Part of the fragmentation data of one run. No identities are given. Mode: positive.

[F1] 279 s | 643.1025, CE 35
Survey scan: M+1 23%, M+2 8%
strong (above 15% of base peak): 360.0121
weak (below 15%): 227.9689

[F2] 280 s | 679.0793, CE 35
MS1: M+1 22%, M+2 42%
strong (above 15% of base peak): 360.0123, 112.8962, 322.0561

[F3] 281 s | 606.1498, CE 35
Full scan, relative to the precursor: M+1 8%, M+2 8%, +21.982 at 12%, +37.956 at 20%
strong (above 15% of base peak): 322.0563, 323.0596
weak (below 15%): 190.0133

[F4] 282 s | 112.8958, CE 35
strong (above 15% of base peak): 109.8817, 76.0550, 69.9167, 104.9912

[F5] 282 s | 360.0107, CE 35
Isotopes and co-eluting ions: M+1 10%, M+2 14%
strong (above 15% of base peak): 360.0113, 201.1241, 227.9691, 276.0836, 163.0757, 86.0967
weak (below 15%): 116.0536, 281.2361, 92.8629, 54.9070

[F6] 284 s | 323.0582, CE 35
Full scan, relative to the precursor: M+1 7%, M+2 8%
strong (above 15% of base peak): 323.0595, 191.0171
weak (below 15%): 190.0134, 89.0601, 271.8857, 105.0380, 73.9224, 128.0250, 59.9347, 89.8775

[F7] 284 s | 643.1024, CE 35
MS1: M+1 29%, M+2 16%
strong (above 15% of base peak): 360.0121
weak (below 15%): 227.9693

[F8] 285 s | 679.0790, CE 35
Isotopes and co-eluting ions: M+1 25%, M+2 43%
strong (above 15% of base peak): 360.0122, 112.8962, 322.0562

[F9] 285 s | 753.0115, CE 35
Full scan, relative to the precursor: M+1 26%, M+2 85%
strong (above 15% of base peak): 322.0561, 360.0122, 433.9456, 681.0628

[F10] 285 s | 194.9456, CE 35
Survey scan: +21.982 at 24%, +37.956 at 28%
strong (above 15% of base peak): 149.9957, 149.9694, 158.8617, 150.0146, 150.0055, 149.9782, 63.0582, 81.9039, 76.9936

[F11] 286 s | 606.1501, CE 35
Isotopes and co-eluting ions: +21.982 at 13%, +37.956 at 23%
strong (above 15% of base peak): 322.0563, 323.0596
weak (below 15%): 190.0130

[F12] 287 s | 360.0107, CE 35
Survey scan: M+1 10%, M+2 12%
strong (above 15% of base peak): 360.0123, 227.9693, 201.1239, 158.1270, 275.0922
weak (below 15%): 230.0954, 207.0998

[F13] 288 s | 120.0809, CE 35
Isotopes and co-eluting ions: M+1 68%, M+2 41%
strong (above 15% of base peak): 103.0546, 120.0812, 67.9365, 79.0134, 63.9283, 104.8625, 104.8838, 75.9364

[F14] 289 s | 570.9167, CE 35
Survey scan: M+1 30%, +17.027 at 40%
strong (above 15% of base peak): 156.0525, 281.0740, 303.2354, 427.1438, 135.9204, 62.0047, 124.0487

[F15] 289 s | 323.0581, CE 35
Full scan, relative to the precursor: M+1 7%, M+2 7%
strong (above 15% of base peak): 323.0593, 190.0130, 89.0601
weak (below 15%): 191.0171, 259.1029, 160.1931, 62.0628, 149.1159, 57.0702

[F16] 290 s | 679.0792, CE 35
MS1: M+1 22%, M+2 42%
strong (above 15% of base peak): 360.0121, 112.8963, 322.0562

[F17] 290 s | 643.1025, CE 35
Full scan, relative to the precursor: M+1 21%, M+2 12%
strong (above 15% of base peak): 360.0121

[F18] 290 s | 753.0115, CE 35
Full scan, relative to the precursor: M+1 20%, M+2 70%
strong (above 15% of base peak): 322.0562, 360.0122, 433.9454, 681.0599

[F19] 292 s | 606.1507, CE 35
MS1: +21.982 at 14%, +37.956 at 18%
strong (above 15% of base peak): 322.0562, 323.0597
weak (below 15%): 190.0132

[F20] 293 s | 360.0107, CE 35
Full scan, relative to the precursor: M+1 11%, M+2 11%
strong (above 15% of base peak): 360.0120, 116.0533
weak (below 15%): 227.9684, 288.3319, 70.0654, 117.0568, 82.9554, 118.0050, 127.9926, 88.0221

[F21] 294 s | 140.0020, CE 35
strong (above 15% of base peak): 69.0338, 97.2692, 57.5907, 62.9725, 128.6730, 98.7786, 89.7771, 51.0005

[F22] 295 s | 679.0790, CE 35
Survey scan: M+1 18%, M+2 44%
strong (above 15% of base peak): 360.0123, 112.8963, 322.0561
weak (below 15%): 227.9689

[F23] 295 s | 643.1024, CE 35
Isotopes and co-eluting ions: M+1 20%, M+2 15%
strong (above 15% of base peak): 360.0123
weak (below 15%): 227.9693

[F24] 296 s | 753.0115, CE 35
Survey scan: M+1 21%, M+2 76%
strong (above 15% of base peak): 322.0562, 360.0121, 433.9440
weak (below 15%): 681.0598

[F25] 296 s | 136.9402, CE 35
strong (above 15% of base peak): 119.0357, 110.0354, 90.9323, 74.0154, 114.1382, 61.9357

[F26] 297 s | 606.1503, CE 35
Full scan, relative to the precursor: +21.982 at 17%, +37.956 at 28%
strong (above 15% of base peak): 322.0563, 323.0595
weak (below 15%): 190.0135, 594.1791, 422.4782, 52.9564

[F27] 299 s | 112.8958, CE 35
strong (above 15% of base peak): 112.8963, 87.1062, 85.1141, 83.0772

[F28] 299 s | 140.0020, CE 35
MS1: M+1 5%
strong (above 15% of base peak): 69.0338, 70.9906, 87.8770, 57.0633, 54.9101

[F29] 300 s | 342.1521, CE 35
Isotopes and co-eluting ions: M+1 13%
strong (above 15% of base peak): 59.0608, 152.0574, 112.8964
weak (below 15%): 259.1148, 243.1871, 232.9028, 131.8296, 199.1495, 78.8733, 54.0767

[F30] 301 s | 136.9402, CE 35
strong (above 15% of base peak): 119.0356, 110.0355

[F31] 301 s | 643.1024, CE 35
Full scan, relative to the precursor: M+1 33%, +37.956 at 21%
strong (above 15% of base peak): 360.0125, 112.8960, 149.9880, 376.8681, 346.7841, 149.9960, 149.9798, 212.7824, 257.0216, 150.0041

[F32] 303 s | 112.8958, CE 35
strong (above 15% of base peak): 112.8962, 70.8881

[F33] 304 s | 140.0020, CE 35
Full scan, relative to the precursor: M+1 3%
strong (above 15% of base peak): 61.5778, 57.0554, 50.8393, 112.6285, 66.4375

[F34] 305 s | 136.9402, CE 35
strong (above 15% of base peak): 119.0357, 110.0351, 95.0859, 55.0293, 65.0375, 124.0139, 67.0294, 61.8941, 74.8750

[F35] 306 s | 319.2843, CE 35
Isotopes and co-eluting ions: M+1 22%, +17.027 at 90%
strong (above 15% of base peak): 112.8962, 311.8363, 118.9705, 290.0955, 174.1139, 53.0463

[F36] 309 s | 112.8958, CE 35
strong (above 15% of base peak): 112.8962, 100.2080, 93.2435, 104.0032

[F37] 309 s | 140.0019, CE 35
strong (above 15% of base peak): 69.0338, 118.0733, 91.9373, 85.9445

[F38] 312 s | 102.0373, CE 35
strong (above 15% of base peak): 74.0064, 60.0448, 102.0378
weak (below 15%): 61.0287, 67.9721

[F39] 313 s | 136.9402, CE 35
strong (above 15% of base peak): 119.0356, 110.0353, 94.0405, 65.0790, 116.8439, 81.0702, 99.8575, 131.0539, 118.9412, 85.0995

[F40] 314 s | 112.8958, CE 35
strong (above 15% of base peak): 112.8964, 100.9758, 67.0249, 54.0028

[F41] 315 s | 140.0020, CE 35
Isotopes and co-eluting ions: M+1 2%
strong (above 15% of base peak): 122.1047, 125.0558, 115.3209

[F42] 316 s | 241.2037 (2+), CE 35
strong (above 15% of base peak): 98.9759, 58.0655, 116.9866, 342.2661, 140.0024
weak (below 15%): 241.2042, 177.0076, 123.1171, 81.0703, 323.6241

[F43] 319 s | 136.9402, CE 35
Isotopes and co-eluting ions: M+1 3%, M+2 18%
strong (above 15% of base peak): 119.0356, 110.0353, 94.0405, 55.0294, 115.9024, 56.0227, 87.9287, 56.0257

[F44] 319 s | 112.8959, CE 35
strong (above 15% of base peak): 112.8961, 71.4645, 70.5154, 51.8045, 61.9569, 85.5300, 59.5409

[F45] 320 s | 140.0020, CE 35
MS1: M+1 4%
strong (above 15% of base peak): 69.0339, 86.9756, 54.6760, 125.4499, 127.2229, 54.2889, 124.8031, 124.8085, 78.4039, 95.8797

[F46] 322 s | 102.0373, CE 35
strong (above 15% of base peak): 60.0448, 74.0062, 61.0287, 102.0376
weak (below 15%): 100.1121

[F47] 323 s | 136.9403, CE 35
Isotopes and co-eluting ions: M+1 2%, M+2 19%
strong (above 15% of base peak): 57.0806

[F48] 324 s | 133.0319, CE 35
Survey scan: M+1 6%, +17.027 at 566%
strong (above 15% of base peak): 86.0970, 69.0702, 87.1001, 78.8833

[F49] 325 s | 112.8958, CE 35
strong (above 15% of base peak): 112.8959, 65.0952, 70.8941, 65.0974

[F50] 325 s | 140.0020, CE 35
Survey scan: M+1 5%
strong (above 15% of base peak): 98.9845, 110.1025, 60.4417, 99.7565, 72.5368, 115.6565

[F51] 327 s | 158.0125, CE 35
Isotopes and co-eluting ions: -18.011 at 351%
strong (above 15% of base peak): 58.0655, 70.0653, 153.9153, 138.0595

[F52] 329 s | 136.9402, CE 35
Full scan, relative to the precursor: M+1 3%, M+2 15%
strong (above 15% of base peak): 91.0545, 81.0704, 119.0356, 119.0502, 86.9812, 51.0273

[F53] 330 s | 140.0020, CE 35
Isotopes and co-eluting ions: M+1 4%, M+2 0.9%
strong (above 15% of base peak): 98.9844, 69.0337, 92.0368, 108.9900

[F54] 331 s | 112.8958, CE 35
strong (above 15% of base peak): 112.8962, 80.6573, 60.2713, 85.3865, 56.2383, 59.7901, 106.7666

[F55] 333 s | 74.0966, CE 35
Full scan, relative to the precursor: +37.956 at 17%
strong (above 15% of base peak): 74.0970
weak (below 15%): 65.5078

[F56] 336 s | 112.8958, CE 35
strong (above 15% of base peak): 112.8965, 52.8830, 58.1983, 66.8217, 55.6731, 56.7926, 92.2540, 61.8584, 74.4129, 75.6421

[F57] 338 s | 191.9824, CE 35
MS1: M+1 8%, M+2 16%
strong (above 15% of base peak): 149.9963, 91.0548, 144.8899, 125.1657

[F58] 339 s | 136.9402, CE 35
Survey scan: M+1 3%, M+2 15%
strong (above 15% of base peak): 119.0354, 98.0389, 54.9960, 63.0809

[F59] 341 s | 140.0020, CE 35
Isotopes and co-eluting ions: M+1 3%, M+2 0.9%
strong (above 15% of base peak): 107.7651, 53.7491, 122.8925, 108.2272, 62.1587, 93.4435, 98.9846, 57.8518, 79.2048, 122.9144

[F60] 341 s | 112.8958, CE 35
strong (above 15% of base peak): 112.8962, 77.5725, 51.9370, 84.6159, 70.7599, 81.6359, 62.0979, 63.2739

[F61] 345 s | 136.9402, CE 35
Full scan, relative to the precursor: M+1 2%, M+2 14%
strong (above 15% of base peak): 119.0357, 81.0703, 111.9825

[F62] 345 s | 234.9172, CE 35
strong (above 15% of base peak): 136.9410, 101.0600, 81.0074, 126.9978

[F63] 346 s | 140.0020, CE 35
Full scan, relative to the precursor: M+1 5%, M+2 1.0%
strong (above 15% of base peak): 58.6495, 100.6889, 128.2736, 64.2981, 96.8473, 80.8617, 53.4257

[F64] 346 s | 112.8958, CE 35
strong (above 15% of base peak): 112.8963, 97.2559, 50.2114, 87.3207, 110.5453

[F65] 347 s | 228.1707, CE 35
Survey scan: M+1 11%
strong (above 15% of base peak): 228.1715, 112.8961, 129.1027, 100.0761, 94.9300, 81.0674

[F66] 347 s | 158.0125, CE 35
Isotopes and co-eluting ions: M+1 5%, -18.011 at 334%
strong (above 15% of base peak): 70.0654, 112.0876, 84.9731, 69.9271, 91.9950, 73.0784, 55.8988

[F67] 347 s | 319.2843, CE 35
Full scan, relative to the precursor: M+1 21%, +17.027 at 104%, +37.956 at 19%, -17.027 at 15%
strong (above 15% of base peak): 112.8962, 94.9299, 59.0494, 53.0687, 63.0946, 106.8836
weak (below 15%): 57.0397

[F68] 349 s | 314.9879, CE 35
strong (above 15% of base peak): 296.9787, 314.9897, 164.9355, 188.9370, 131.9484

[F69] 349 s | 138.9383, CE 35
strong (above 15% of base peak): 69.0338, 98.9682, 134.2146, 109.6879, 102.4393, 86.6454, 63.6977

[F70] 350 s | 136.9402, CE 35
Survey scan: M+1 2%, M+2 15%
strong (above 15% of base peak): 81.0702, 87.0139, 87.0312, 103.1249

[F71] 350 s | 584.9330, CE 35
strong (above 15% of base peak): 112.8961, 177.0983, 301.1338, 66.0524, 91.9340, 317.8549, 436.9329, 454.8422, 143.9763, 270.7448

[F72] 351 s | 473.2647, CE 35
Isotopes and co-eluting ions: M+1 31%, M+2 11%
strong (above 15% of base peak): 59.0608, 112.8963
weak (below 15%): 463.3048, 453.8181, 241.8322, 257.2742, 91.8707, 268.2551, 132.0989, 321.3978

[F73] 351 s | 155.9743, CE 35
strong (above 15% of base peak): 114.0918, 132.0181, 59.0606, 93.8715, 78.8912, 61.9155, 82.9543, 83.9223

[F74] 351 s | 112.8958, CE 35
strong (above 15% of base peak): 112.8962, 54.8996, 54.0723

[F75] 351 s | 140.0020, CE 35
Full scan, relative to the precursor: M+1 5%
strong (above 15% of base peak): 116.9866, 69.0338, 118.0459, 61.9299

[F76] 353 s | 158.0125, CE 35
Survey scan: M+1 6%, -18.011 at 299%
strong (above 15% of base peak): 70.0655, 58.0654, 73.0015, 136.1297, 125.9380, 56.0189, 80.0638, 85.9031

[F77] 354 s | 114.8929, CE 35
strong (above 15% of base peak): 69.0701, 79.0545, 96.0811, 55.0545, 71.9992, 111.9253, 69.0721, 65.9401, 102.0966

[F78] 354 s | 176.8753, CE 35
strong (above 15% of base peak): 173.5348, 176.8761, 50.9844, 124.9001, 108.1599, 170.6370, 139.7986

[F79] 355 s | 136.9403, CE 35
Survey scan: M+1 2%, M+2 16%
strong (above 15% of base peak): 119.0357, 80.0466, 108.0177, 91.9136

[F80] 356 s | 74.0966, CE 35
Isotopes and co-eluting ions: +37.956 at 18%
strong (above 15% of base peak): 74.0968, 53.0294

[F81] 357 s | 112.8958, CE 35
strong (above 15% of base peak): 112.8960, 101.9449, 71.6215, 107.5527, 50.1773, 56.1009

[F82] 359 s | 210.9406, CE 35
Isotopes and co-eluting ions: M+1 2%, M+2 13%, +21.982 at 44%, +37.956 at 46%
strong (above 15% of base peak): 59.0496
weak (below 15%): 112.8964, 92.4355, 135.7827, 73.1619, 61.1077, 191.4722

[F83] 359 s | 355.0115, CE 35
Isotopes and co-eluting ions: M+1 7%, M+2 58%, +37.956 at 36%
strong (above 15% of base peak): 355.0126, 160.0609, 132.0660, 294.9919, 309.0072, 247.0935
weak (below 15%): 143.0822, 98.0844, 201.0877, 99.0921

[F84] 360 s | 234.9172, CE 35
strong (above 15% of base peak): 101.0601, 136.9406, 149.9951, 150.0032, 57.0338, 69.0029, 149.9802, 59.0494

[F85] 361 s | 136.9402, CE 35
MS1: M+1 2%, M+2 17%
strong (above 15% of base peak): 81.0702, 108.9415, 67.9568

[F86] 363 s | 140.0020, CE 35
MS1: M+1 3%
strong (above 15% of base peak): 69.0339, 66.0667, 130.9857, 88.0222, 81.0450

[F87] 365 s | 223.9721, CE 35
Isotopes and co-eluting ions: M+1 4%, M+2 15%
strong (above 15% of base peak): 112.0508, 223.9715, 189.0347, 140.8540, 150.0178, 165.1022, 174.8154, 192.8921

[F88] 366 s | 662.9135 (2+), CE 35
strong (above 15% of base peak): 662.9166, 86.0969
weak (below 15%): 199.1813, 129.1028, 227.1764, 84.0813, 301.1884, 258.1091, 244.1664, 514.3134

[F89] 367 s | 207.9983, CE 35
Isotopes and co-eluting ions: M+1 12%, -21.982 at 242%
strong (above 15% of base peak): 74.0603, 198.0325, 53.0164, 53.0178, 57.9393, 81.8769, 67.9081, 142.9468, 58.9657

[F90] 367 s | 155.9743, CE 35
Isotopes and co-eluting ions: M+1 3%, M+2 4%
strong (above 15% of base peak): 114.0917, 110.0716, 92.9225, 63.9777

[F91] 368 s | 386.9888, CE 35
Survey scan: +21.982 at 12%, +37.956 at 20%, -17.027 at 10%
strong (above 15% of base peak): 235.2237, 107.0539, 115.1344, 353.0774, 107.0968, 53.9902

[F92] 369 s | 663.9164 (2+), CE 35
strong (above 15% of base peak): 663.9193, 86.0969, 199.1809
weak (below 15%): 129.1027, 84.0812, 301.1867, 550.8356, 244.1667, 300.1561, 200.1847

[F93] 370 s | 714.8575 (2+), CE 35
strong (above 15% of base peak): 714.8596, 444.2953, 72.0811, 148.0607
weak (below 15%): 345.2237, 543.3657, 274.1878, 1386.0272, 102.0552, 161.6673

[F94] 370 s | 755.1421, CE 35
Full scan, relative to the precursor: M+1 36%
strong (above 15% of base peak): 204.0873, 138.0554, 216.1532, 97.9503, 690.4158, 215.1387, 74.9137

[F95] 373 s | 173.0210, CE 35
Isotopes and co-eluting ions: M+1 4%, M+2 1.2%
strong (above 15% of base peak): 98.9847, 70.0656

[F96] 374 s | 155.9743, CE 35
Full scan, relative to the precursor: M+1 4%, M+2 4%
strong (above 15% of base peak): 110.0716, 114.0918, 102.1023, 117.1523, 66.9139

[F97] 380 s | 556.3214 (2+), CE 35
strong (above 15% of base peak): 556.3240, 86.0969, 116.0712
weak (below 15%): 129.1029, 70.0656, 197.1293, 226.1559, 540.3178, 215.1398, 326.1717

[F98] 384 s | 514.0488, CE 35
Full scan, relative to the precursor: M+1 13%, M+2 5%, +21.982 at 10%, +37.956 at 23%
strong (above 15% of base peak): 254.0201
weak (below 15%): 298.9940, 210.9776

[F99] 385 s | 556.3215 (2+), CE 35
strong (above 15% of base peak): 556.3240, 86.0969, 116.0712
weak (below 15%): 129.1028, 197.1295, 70.0654, 226.1556, 540.3160, 326.1729, 203.1030

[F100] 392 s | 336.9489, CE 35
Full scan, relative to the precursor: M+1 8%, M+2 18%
strong (above 15% of base peak): 59.0494, 103.0758, 57.0701, 336.9491, 85.1014, 314.0991, 283.2305, 116.8403, 171.1651, 71.0859

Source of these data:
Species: Vibrio cholerae
Instrument: Thermo Fusion Orbitrap
Method: hilic pos
Material: bacterial cells
Strain: N16961 background
Run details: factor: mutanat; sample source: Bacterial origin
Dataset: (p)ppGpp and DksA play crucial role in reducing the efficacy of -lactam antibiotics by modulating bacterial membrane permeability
